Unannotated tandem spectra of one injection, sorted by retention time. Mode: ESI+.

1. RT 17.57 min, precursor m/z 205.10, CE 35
<189.06, 100>
<190.18, 5>

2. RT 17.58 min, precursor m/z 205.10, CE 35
<188.10, 100>
<189.11, 97>

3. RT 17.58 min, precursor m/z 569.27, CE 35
<188.07, 48>
<205.11, 100>

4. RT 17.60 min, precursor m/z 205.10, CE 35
<188.06, 100>
<189.08, 12>

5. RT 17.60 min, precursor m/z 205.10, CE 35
<189.07, 100>
<190.13, 6>

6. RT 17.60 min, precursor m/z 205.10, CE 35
<188.07, 100>
<189.08, 97>

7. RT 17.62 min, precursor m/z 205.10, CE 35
<188.08, 100>
<189.09, 12>

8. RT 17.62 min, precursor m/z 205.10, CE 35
<189.11, 100>
<190.17, 4>

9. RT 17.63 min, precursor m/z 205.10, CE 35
<188.14, 100>
<189.08, 84>

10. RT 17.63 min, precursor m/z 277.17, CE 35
<114.09, 20>
<115.06, 8>
<147.00, 5>
<217.16, 21>
<218.15, 6>
<260.17, 100>

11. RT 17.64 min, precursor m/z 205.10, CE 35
<188.04, 100>
<189.09, 12>

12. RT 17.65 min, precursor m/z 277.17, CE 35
<114.13, 20>
<115.18, 7>
<147.15, 5>
<217.22, 23>
<218.27, 6>
<260.21, 100>

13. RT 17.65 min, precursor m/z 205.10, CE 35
<189.15, 100>

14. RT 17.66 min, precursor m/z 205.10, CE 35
<188.06, 100>
<189.12, 96>

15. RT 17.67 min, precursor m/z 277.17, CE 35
<114.01, 22>
<115.07, 10>
<147.02, 8>
<217.17, 26>
<218.15, 10>
<235.19, 5>
<260.21, 100>
<261.21, 16>

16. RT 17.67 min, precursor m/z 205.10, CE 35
<188.08, 100>

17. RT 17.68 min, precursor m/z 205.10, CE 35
<189.05, 100>
<190.17, 5>

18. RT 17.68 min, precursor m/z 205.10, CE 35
<188.10, 100>
<189.08, 100>

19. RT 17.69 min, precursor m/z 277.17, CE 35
<114.09, 13>
<115.08, 14>
<217.19, 5>
<218.20, 21>
<219.22, 5>
<260.35, 12>
<261.24, 100>

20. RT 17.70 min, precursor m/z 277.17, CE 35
<114.08, 23>
<115.09, 10>
<147.09, 6>
<217.15, 25>
<218.17, 12>
<235.20, 5>
<260.18, 100>
<261.22, 18>

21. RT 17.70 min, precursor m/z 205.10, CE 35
<188.10, 100>

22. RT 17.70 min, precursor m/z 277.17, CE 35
<114.04, 15>
<115.07, 16>
<217.17, 5>
<218.20, 22>
<219.26, 5>
<236.19, 4>
<260.48, 16>
<261.20, 100>

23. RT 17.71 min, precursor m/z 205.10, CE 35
<189.11, 100>
<190.09, 5>

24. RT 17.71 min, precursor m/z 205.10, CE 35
<188.15, 100>
<189.13, 87>

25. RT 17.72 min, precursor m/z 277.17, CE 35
<114.03, 24>
<115.08, 11>
<147.13, 7>
<217.15, 27>
<218.28, 11>
<260.17, 100>
<261.22, 15>

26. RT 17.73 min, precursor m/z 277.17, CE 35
<114.08, 13>
<115.11, 13>
<217.29, 5>
<218.25, 22>
<219.18, 6>
<260.35, 11>
<261.23, 100>

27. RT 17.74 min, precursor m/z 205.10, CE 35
<189.08, 100>
<190.09, 4>

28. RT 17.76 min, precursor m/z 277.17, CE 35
<114.05, 23>
<115.15, 11>
<147.10, 8>
<217.23, 24>
<218.19, 10>
<235.18, 5>
<260.21, 100>
<261.31, 16>

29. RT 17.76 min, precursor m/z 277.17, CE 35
<114.11, 12>
<115.07, 15>
<217.29, 5>
<218.23, 21>
<219.27, 5>
<236.22, 4>
<260.29, 11>
<261.25, 100>

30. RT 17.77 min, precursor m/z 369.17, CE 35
<182.19, 20>
<336.85, 19>
<351.13, 100>

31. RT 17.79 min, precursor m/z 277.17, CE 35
<114.09, 21>
<115.13, 9>
<147.08, 7>
<217.19, 25>
<218.23, 9>
<260.20, 100>
<261.29, 16>

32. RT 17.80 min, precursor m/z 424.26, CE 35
<209.16, 100>
<227.12, 50>
<294.95, 18>
<302.13, 18>
<303.17, 15>
<319.19, 14>
<335.12, 7>
<360.05, 9>
<361.09, 10>
<362.32, 7>
<370.83, 40>
<377.64, 12>
<378.33, 16>
<379.19, 11>
<380.27, 18>
<381.38, 8>
<388.15, 15>
<388.83, 70>
<406.09, 94>
<407.06, 15>
<414.85, 12>
<415.71, 8>

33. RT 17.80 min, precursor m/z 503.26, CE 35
<222.18, 21>
<323.22, 100>
<341.12, 25>
<485.38, 6>

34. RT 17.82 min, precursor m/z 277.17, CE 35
<114.04, 22>
<115.04, 9>
<147.01, 7>
<217.21, 25>
<218.23, 9>
<235.16, 5>
<260.11, 100>
<261.15, 16>

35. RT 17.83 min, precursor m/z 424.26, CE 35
<209.13, 47>
<227.15, 16>
<236.20, 12>
<286.23, 12>
<295.17, 16>
<302.22, 26>
<303.25, 17>
<319.27, 16>
<320.32, 12>
<321.18, 9>
<346.13, 10>
<361.20, 11>
<362.19, 9>
<371.15, 8>
<378.13, 13>
<379.11, 22>
<380.20, 12>
<388.05, 14>
<388.87, 44>
<406.14, 100>
<407.07, 21>
<415.28, 10>

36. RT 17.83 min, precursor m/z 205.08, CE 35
<159.08, 29>
<187.00, 59>
<188.03, 100>

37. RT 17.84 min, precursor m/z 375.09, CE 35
<127.04, 100>
<331.24, 20>
<343.17, 5>
<357.24, 7>

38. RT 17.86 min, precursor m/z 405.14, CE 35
<301.22, 5>
<319.25, 6>
<361.25, 100>

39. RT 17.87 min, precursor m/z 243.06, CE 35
<225.04, 100>

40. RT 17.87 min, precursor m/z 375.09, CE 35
<127.05, 100>
<331.21, 31>
<356.35, 4>
<357.21, 10>

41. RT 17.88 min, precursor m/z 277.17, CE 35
<114.06, 18>
<115.15, 7>
<147.01, 6>
<217.20, 22>
<218.19, 7>
<235.15, 5>
<259.13, 5>
<260.18, 100>

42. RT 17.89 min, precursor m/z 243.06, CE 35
<197.02, 5>
<221.84, 7>
<224.17, 46>
<225.13, 100>
<226.11, 11>

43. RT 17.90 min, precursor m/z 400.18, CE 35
<135.14, 11>
<193.08, 4>
<212.14, 16>
<213.15, 8>
<231.13, 5>
<328.88, 5>
<347.00, 12>
<355.16, 7>
<365.00, 100>
<381.17, 28>
<382.20, 45>
<382.94, 78>

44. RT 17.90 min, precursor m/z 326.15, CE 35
<231.06, 27>
<249.07, 12>
<273.14, 11>
<290.92, 100>

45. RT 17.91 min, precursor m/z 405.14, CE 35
<301.34, 5>
<319.25, 6>
<361.26, 100>

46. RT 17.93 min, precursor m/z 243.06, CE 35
<225.04, 100>

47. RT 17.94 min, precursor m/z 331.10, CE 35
<245.35, 8>
<271.13, 5>
<287.22, 100>
<313.17, 6>

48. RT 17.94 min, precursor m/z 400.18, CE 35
<166.15, 9>
<182.13, 10>
<183.22, 6>
<212.11, 34>
<213.15, 15>
<363.27, 8>
<364.26, 16>
<365.16, 12>
<381.20, 73>
<382.13, 100>
<382.97, 11>

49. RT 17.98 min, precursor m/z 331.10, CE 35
<227.21, 4>
<245.20, 8>
<287.18, 100>
<313.27, 6>

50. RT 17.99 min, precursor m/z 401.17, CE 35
<167.17, 10>
<183.14, 12>
<212.19, 8>
<213.15, 32>
<364.39, 7>
<365.24, 13>
<369.16, 4>
<382.28, 77>
<383.17, 100>

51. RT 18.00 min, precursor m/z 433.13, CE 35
<127.00, 100>
<289.10, 5>
<307.03, 11>
<389.38, 4>

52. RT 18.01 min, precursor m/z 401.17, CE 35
<167.18, 7>
<183.12, 10>
<212.10, 6>
<213.11, 27>
<364.25, 5>
<365.19, 12>
<382.17, 54>
<383.17, 100>

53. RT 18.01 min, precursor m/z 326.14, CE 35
<230.94, 29>
<248.99, 12>
<273.09, 12>
<290.91, 100>
<308.20, 5>

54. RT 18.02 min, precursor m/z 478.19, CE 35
<433.04, 100>
<460.33, 4>

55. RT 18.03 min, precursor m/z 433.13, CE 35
<126.99, 100>
<289.12, 5>
<307.08, 11>

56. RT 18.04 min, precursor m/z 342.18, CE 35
<117.08, 11>
<163.05, 65>
<297.06, 28>
<323.68, 7>
<324.71, 100>

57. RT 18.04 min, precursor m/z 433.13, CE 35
<127.04, 100>
<128.11, 62>
<290.09, 4>
<301.90, 5>
<308.08, 11>
<347.73, 9>
<388.21, 4>
<389.62, 5>
<390.29, 19>
<402.10, 7>
<406.41, 5>
<412.30, 5>
<416.24, 14>
<417.51, 5>
<418.80, 4>
<425.14, 16>

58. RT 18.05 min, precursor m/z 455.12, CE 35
<185.08, 9>
<267.20, 6>
<311.30, 4>
<329.12, 100>
<353.24, 4>
<393.14, 20>
<395.29, 12>
<436.20, 4>
<437.25, 19>

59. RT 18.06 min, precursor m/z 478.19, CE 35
<415.13, 5>
<433.07, 100>
<460.08, 13>
<462.23, 5>

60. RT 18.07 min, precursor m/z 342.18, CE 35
<117.03, 11>
<163.02, 64>
<297.22, 11>
<323.71, 10>
<324.67, 100>

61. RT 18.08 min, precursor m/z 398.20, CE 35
<163.02, 14>
<183.08, 6>
<195.13, 6>
<201.11, 10>
<213.09, 9>
<217.10, 7>
<219.06, 23>
<230.98, 5>
<240.99, 8>
<248.99, 31>
<258.91, 35>
<277.08, 10>
<294.91, 100>
<312.91, 7>
<353.30, 7>
<354.39, 4>
<363.21, 4>
<377.31, 13>
<379.42, 5>
<380.32, 10>
<381.06, 5>
<386.09, 7>

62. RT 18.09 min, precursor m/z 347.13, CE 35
<185.04, 5>
<203.12, 6>
<285.17, 10>
<301.22, 100>
<329.06, 7>

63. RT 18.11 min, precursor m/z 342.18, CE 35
<117.00, 10>
<162.94, 61>
<297.23, 15>
<323.73, 15>
<324.70, 100>
<333.00, 5>

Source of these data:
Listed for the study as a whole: Medicago truncatula, blank sample
Mass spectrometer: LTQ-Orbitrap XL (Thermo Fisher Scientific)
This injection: tissue: shoot; organism: Medicago truncatula; treatment: 15N-labeled; cultivar: Jemalong A17
Title: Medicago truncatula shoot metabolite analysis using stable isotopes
